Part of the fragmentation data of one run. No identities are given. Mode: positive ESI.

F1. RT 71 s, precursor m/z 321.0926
62.9829[1000]
186.9983[27]
219.0247[40]
229.0091[165]
233.0403[458]
234.0435[46]
247.0554[39]

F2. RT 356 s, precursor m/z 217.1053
58.0663[114]
84.0818[59]
98.9761[9]
123.1175[109]
124.1208[11]
143.1177[139]
144.1209[6]
199.1806[77]
200.1836[11]
217.1055[1000]

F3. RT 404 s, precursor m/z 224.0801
80.0165[29]
92.0486[40]
111.0146[250]
113.0102[225]
159.2073[29]
168.9812[29]
188.1126[30]
196.1503[27]
222.0242[137]
224.0802[1000]

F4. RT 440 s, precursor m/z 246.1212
55.0109[27]
57.0042[25]
144.0689[73]
158.1495[31]
186.1033[185]
187.1064[66]
244.1449[49]
246.1209[1000]

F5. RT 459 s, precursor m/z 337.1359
59.0615[114]
279.0940[47]
319.1254[1000]
320.1289[187]
337.1359[897]

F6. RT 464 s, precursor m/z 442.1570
262.0909[44]
278.1106[21]
294.0813[41]
396.1516[329]
397.1548[61]
442.1573[1000]

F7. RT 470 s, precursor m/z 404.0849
62.9829[55]
96.0065[80]
233.0406[114]
278.1101[935]
279.1136[126]
285.0811[68]
300.0922[268]
304.1258[1000]
305.1291[180]
404.0853[628]

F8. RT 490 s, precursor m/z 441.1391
278.1100[138]
279.0947[143]
348.1155[190]
349.1189[140]
382.1033[450]
383.1063[366]
384.1024[177]
395.1349[146]
439.1328[661]
441.1398[1000]

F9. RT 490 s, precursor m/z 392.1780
98.0434[8]
149.0239[29]
278.1099[19]
346.1726[258]
347.1761[57]
392.1780[1000]

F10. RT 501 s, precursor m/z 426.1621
262.0912[32]
278.1098[7]
294.0810[25]
380.1569[335]
381.1605[64]
426.1624[1000]

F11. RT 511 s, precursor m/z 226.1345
116.0496[9]
143.0607[25]
186.0668[213]
196.0869[5]
226.1345[1000]

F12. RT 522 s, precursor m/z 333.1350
59.0615[28]
120.0815[76]
131.0499[22]
144.0688[18]
145.0768[10]
186.0668[399]
187.0702[28]
242.0803[47]
289.0972[11]
333.1353[1000]

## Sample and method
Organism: Homo sapiens
Instrument: Q Exactive
Sample: material: cultured cells
Dataset: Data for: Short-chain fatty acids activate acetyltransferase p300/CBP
